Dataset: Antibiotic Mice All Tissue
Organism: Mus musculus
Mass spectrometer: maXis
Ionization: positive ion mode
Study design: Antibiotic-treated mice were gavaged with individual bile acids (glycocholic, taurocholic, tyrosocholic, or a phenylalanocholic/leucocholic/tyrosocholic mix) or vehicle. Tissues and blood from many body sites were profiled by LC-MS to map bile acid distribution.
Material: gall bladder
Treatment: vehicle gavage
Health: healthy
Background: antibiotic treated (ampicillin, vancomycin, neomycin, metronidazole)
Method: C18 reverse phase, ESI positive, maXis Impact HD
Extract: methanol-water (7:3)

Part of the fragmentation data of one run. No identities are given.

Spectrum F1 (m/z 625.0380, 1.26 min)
strong (>30%): 622.030
medium (5-30%): 540.007 623.032
weak (<5%): 393.970 413.978 415.973 455.988 475.993 477.989 541.009 558.016

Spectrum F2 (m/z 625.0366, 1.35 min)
strong (>30%): 622.030
medium (5-30%): 477.989 540.007 623.033
weak (<5%): 393.971 415.979 455.990 541.010 558.014

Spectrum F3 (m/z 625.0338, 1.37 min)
strong (>30%): 622.031
medium (5-30%): 540.008 623.034
weak (<5%): 331.957 393.970 413.975 415.971 455.984 475.992 477.988 541.011 558.017

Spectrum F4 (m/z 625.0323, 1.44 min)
strong (>30%): 622.030
medium (5-30%): 477.990 540.005 623.032
weak (<5%): 393.970 415.969 455.986 475.996 541.011 558.016

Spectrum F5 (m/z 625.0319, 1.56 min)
strong (>30%): 622.027
medium (5-30%): 477.987 540.005 558.015 623.031
weak (<5%): 393.969 413.976 415.977 455.986 475.994 541.009

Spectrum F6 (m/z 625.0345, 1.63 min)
strong (>30%): 622.030
medium (5-30%): 477.991 540.006 623.034
weak (<5%): 393.970 413.978 415.972 455.986 475.992 541.008 558.019

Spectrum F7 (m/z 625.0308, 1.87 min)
strong (>30%): 622.030
medium (5-30%): 475.996 477.989 540.007 558.019 623.033
weak (<5%): 331.952 393.973 413.980 415.975 455.988 541.009

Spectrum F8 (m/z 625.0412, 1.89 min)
strong (>30%): 622.028
medium (5-30%): 477.987 540.006 623.032
weak (<5%): 331.955 393.970 413.977 415.972 455.985 475.995 541.004 558.015

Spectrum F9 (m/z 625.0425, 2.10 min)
strong (>30%): 622.030
medium (5-30%): 477.991 540.007 623.033
weak (<5%): 331.954 393.972 413.980 415.972 455.988 475.993 541.012 558.018

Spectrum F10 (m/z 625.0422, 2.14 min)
strong (>30%): 622.028 623.031
medium (5-30%): 477.991 540.006
weak (<5%): 393.966 413.976 455.987 475.993 541.009 558.016

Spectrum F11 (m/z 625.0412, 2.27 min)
strong (>30%): 622.030
medium (5-30%): 477.990 540.007 623.033
weak (<5%): 331.952 393.967 413.978 415.973 455.992 475.993 541.010 558.019

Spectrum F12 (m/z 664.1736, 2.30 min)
strong (>30%): 437.149 566.197 622.033
medium (5-30%): 131.972 177.032 179.033 183.040 216.092 231.036 259.114 261.125 293.100 294.108 306.074 335.086 359.109 438.149 439.163 503.156 535.114 540.022 548.200 566.113 566.157 567.198 568.187 623.018 664.182

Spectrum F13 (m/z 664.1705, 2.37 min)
strong (>30%): 293.100 437.151 566.198 622.031
medium (5-30%): 159.057 175.050 177.033 183.109 184.090 254.069 259.110 261.122 334.135 357.083 359.100 419.132 438.158 439.150 491.165 503.155 535.133 567.202 568.196 664.176
weak (<5%): 186.030 199.069 325.094 548.199

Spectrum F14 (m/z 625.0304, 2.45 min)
strong (>30%): 622.030
medium (5-30%): 475.992 477.989 540.006 623.032
weak (<5%): 393.972 413.978 415.974 455.985 541.005 558.015

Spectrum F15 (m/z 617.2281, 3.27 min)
strong (>30%): 130.053 173.123 177.054 213.075 379.154 461.159 539.985 540.022
medium (5-30%): 173.059 208.919 305.207

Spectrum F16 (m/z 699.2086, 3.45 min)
strong (>30%): 177.055
medium (5-30%): 178.059 265.158 345.112 441.208 521.158
weak (<5%): 145.028 291.134 346.111 442.201

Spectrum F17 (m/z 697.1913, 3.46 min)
strong (>30%): 177.055
medium (5-30%): 145.028 178.058 265.155 345.113 441.199
weak (<5%): 266.161 442.208 521.157 622.031

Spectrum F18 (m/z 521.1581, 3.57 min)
strong (>30%): 177.054
medium (5-30%): 145.028 147.044 148.047 178.055 204.103 275.175 292.204
weak (<5%): 117.035 129.070 138.125 145.064 145.104 149.058 159.114 161.095 170.096 186.066 201.118 205.109 208.062 265.153 276.191 285.189 341.182 345.065 353.257 373.172

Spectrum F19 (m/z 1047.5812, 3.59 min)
strong (>30%): 460.249 462.265 478.260 480.276 496.272 498.285 514.283 532.294
medium (5-30%): 461.252 463.269 479.267 481.277 494.257 497.276 499.289 512.269 515.284 516.294 517.300 530.275 533.295 534.292 1047.587
weak (<5%): 335.237 476.246 482.274 495.266 531.288

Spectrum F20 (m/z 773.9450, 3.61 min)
strong (>30%): 480.275
medium (5-30%): 462.264 463.268 481.279 482.276 498.286 499.289 516.298
weak (<5%): 126.019 337.249 355.260 500.287 517.300

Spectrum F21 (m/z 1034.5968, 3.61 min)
strong (>30%): 480.277 481.280
medium (5-30%): 462.266 463.270 482.279 498.287 499.290 516.298 1031.587
weak (<5%): 126.021 337.251 500.289 517.300 1032.592

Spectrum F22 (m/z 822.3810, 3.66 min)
strong (>30%): 480.281 613.159
medium (5-30%): 274.102 338.146 355.070 355.261 462.228 462.265 463.268 480.121 481.289 482.279 483.268 484.117 498.288 500.285 614.161 615.144 615.167 616.165
weak (<5%): 126.026 130.049 231.044 480.214 499.245 516.297 613.055

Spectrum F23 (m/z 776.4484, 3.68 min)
strong (>30%): 480.278 481.281
medium (5-30%): 462.267 463.271 482.279 498.289 499.292 516.299
weak (<5%): 126.022 337.252 355.262 464.270 483.281 500.290 517.304

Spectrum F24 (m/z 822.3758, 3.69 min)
strong (>30%): 480.279 613.158
medium (5-30%): 462.264 481.278 482.278 484.115 498.284 499.293 516.301 614.152 615.164
weak (<5%): 231.046 319.236 355.073 355.268 356.270 443.976 517.300 616.156

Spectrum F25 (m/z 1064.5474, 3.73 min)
strong (>30%): 480.278 613.159 1031.595
medium (5-30%): 462.261 481.283 482.284 498.290 516.300 614.162 615.151 616.159 1032.589 1033.583 1034.583
weak (<5%): 463.273 483.263 499.291 517.288 525.277 613.086 1013.520 1014.596 1031.326 1033.511

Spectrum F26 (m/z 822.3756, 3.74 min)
strong (>30%): 480.277 613.159
medium (5-30%): 337.249 355.073 462.266 481.280 482.275 484.118 498.285 499.288 516.297 614.165 615.157
weak (<5%): 126.024 355.263 356.265 463.272 485.120 486.102 595.152 616.158

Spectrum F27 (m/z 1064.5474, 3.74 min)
strong (>30%): 480.280 516.295 613.156 614.155 1031.582 1032.598
medium (5-30%): 462.273 481.282 482.271 482.297 498.285 499.297 500.289 517.308 518.309 614.068 614.217 615.151 1033.590 1034.596 1035.599
weak (<5%): 557.151 1031.475

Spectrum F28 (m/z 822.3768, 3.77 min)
strong (>30%): 480.276 613.158
medium (5-30%): 126.024 462.268 463.268 481.279 482.274 484.115 498.282 614.160 615.169
weak (<5%): 337.252 356.270 409.087 450.266 483.291 485.099 499.293 516.286 516.324 517.299 616.159

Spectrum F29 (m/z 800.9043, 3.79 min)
strong (>30%): 480.280
medium (5-30%): 126.022 337.256 355.263 462.269 463.270 480.219 481.287 482.283 498.290 499.301 516.185
weak (<5%): 464.272 483.291 516.301 517.206 518.189 534.196 536.199

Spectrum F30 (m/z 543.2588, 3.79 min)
strong (>30%): 126.022 355.260 462.268 534.197 535.204 536.200
medium (5-30%): 128.018 161.133 175.144 177.129 208.058 288.129 327.277 337.251 356.280 373.275 463.278 480.289 481.294 482.255 482.297 498.214 498.293 515.179 516.179 517.206 518.186 527.748

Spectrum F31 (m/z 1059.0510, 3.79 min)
strong (>30%): 480.282
medium (5-30%): 462.273 481.224 481.279 482.287 483.289 496.282 498.283 499.290 516.302 517.302 614.145 1031.597 1032.591 1059.053
weak (<5%): 480.202 500.293 613.152 1013.456 1031.511

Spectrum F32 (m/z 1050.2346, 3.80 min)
strong (>30%): 480.276 498.293
medium (5-30%): 462.267 481.282 482.279 499.283 500.279 512.280 516.301 535.286 556.129 1031.591 1032.531 1032.602 1033.571 1033.606
weak (<5%): 514.278 1032.478 1033.463

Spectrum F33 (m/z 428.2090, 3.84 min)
strong (>30%): 165.092
medium (5-30%): 137.091 149.096 153.080 166.099 177.092 205.117
weak (<5%): 95.088 109.111 123.103 150.100 210.059 254.066 266.132

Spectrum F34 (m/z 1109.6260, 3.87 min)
strong (>30%): 156.076 671.365
medium (5-30%): 480.280 496.278 516.289 672.361 1031.597 1032.595 1033.591
weak (<5%): 110.074 481.283 482.274 498.293 669.311 669.347 673.347

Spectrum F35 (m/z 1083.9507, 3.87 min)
strong (>30%): 156.075 480.276 671.368 1031.595
medium (5-30%): 110.075 481.290 482.287 497.276 498.294 499.301 516.305 517.304 518.306 671.289 672.367 673.351 1032.589 1033.611
weak (<5%): 156.033 463.253 613.174 669.353 1031.446

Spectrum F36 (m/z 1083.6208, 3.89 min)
strong (>30%): 156.078 480.280 671.365 1031.586
medium (5-30%): 157.077 462.268 463.274 481.275 482.271 496.262 498.291 499.294 516.300 617.290 669.342 669.356 672.364 673.373 674.374 1029.571 1032.581 1033.572 1033.613
weak (<5%): 461.265 517.288 613.171 619.289 1034.563

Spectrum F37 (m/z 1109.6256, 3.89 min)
strong (>30%): 156.076 671.365 1031.593
medium (5-30%): 157.079 498.281 499.291 516.294 672.367 1032.581 1033.622
weak (<5%): 480.258 497.283 669.331 670.354 672.297 673.387 675.376 1029.591 1031.519 1032.506 1033.581 1035.598

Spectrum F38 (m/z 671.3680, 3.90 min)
strong (>30%): 156.075
medium (5-30%): 110.070 157.080
weak (<5%): 93.046 107.087 337.252

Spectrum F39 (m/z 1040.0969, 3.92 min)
strong (>30%): 532.293 533.295 1031.592
medium (5-30%): 478.260 479.271 480.276 481.283 496.273 497.276 498.282 514.284 515.284 516.297 534.290 1029.581 1030.572 1032.585 1033.592
weak (<5%): 462.263 482.281 499.285 500.289 517.303 535.296 1035.598

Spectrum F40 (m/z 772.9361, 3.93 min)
strong (>30%): 480.276 496.271 497.275
medium (5-30%): 126.022 460.252 462.267 463.273 478.261 479.265 481.279 498.283 499.287 514.283 515.287 516.295
weak (<5%): 335.237 353.243 371.256 464.266 482.277 517.300

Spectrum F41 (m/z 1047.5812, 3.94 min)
strong (>30%): 478.263 496.274 514.284 532.295
medium (5-30%): 460.252 479.267 480.268 497.276 498.278 515.288 516.282 533.296 534.293
weak (<5%): 253.198 255.210 461.252 462.255 499.285 530.278 532.228 536.268 1045.561

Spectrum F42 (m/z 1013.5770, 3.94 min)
strong (>30%): 496.272 497.275 498.286
medium (5-30%): 460.250 462.265 463.271 478.261 479.264 480.277 481.281 499.289 500.291
weak (<5%): 126.022 482.277 514.283 884.535 885.540 886.553

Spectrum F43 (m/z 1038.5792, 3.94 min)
strong (>30%): 496.273 497.274 532.294
medium (5-30%): 478.256 480.278 481.279 498.273 514.284 515.284 533.294 534.298 991.550 992.539 1009.543 1010.563 1011.572 1027.555 1029.561
weak (<5%): 479.278 482.281 499.279 516.290 530.280 993.549 1012.558 1028.595 1030.596 1031.580

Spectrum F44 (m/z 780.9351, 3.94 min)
strong (>30%): 478.262 480.270 496.270 514.294
medium (5-30%): 253.197 335.243 353.254 371.256 460.253 462.267 479.263 481.278 497.278 498.285 499.281 515.279 516.300 532.288 533.298
weak (<5%): 416.327 434.276 460.215 461.257 482.285 499.231 517.313 523.269 535.277

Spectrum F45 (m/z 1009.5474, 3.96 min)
strong (>30%): 464.282 478.262 496.272 514.283
medium (5-30%): 460.252 462.264 465.286 466.284 479.264 480.276 482.292 497.275 498.286 499.290 500.302 515.286
weak (<5%): 335.237 434.326 461.254 463.269 481.283 483.297 512.265 516.296 995.568 999.604 1000.606

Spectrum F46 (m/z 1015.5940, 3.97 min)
strong (>30%): 462.266 480.277 498.288
medium (5-30%): 337.253 463.270 464.279 465.283 481.281 482.283 499.290 500.293 516.299 517.301
weak (<5%): 478.262 496.272 518.303 1015.594

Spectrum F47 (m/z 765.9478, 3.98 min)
strong (>30%): 462.268 463.270 480.278 498.288 516.300
medium (5-30%): 337.253 464.279 481.282 482.283 499.292 500.293 517.303
weak (<5%): 338.258 465.283 496.271 518.301

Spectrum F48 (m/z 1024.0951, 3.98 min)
strong (>30%): 480.277 498.287 516.299 1015.598 1016.600
medium (5-30%): 462.267 463.270 481.282 499.290 500.288 517.303 518.301 1013.589 1017.596 1018.601
weak (<5%): 464.268 482.278 496.272 519.296 1011.570 1014.588 1019.616

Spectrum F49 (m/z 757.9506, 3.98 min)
strong (>30%): 462.267 463.268 464.282 465.289 480.279 498.289
medium (5-30%): 337.251 339.263 466.292 481.281 482.217 482.294 483.288 499.296 500.279 516.304 517.307
weak (<5%): 85.066 263.197 288.130 302.109 382.209 462.179 480.186 498.183 502.317 516.222 518.309

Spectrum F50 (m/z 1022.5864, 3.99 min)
strong (>30%): 480.279 498.289 516.301 1015.601
medium (5-30%): 462.268 463.270 481.282 499.292 500.288 517.309 518.297 1016.609 1017.605 1018.615
weak (<5%): 464.271 482.281 496.273 501.293 516.237 519.306 1013.589 1014.615

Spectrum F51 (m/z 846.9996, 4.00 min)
strong (>30%): 147.112 662.404 663.407
medium (5-30%): 462.268 480.279 481.279 498.289 499.292 516.300 517.307 664.407
weak (<5%): 148.114 463.269 482.282 500.297 518.303 665.402
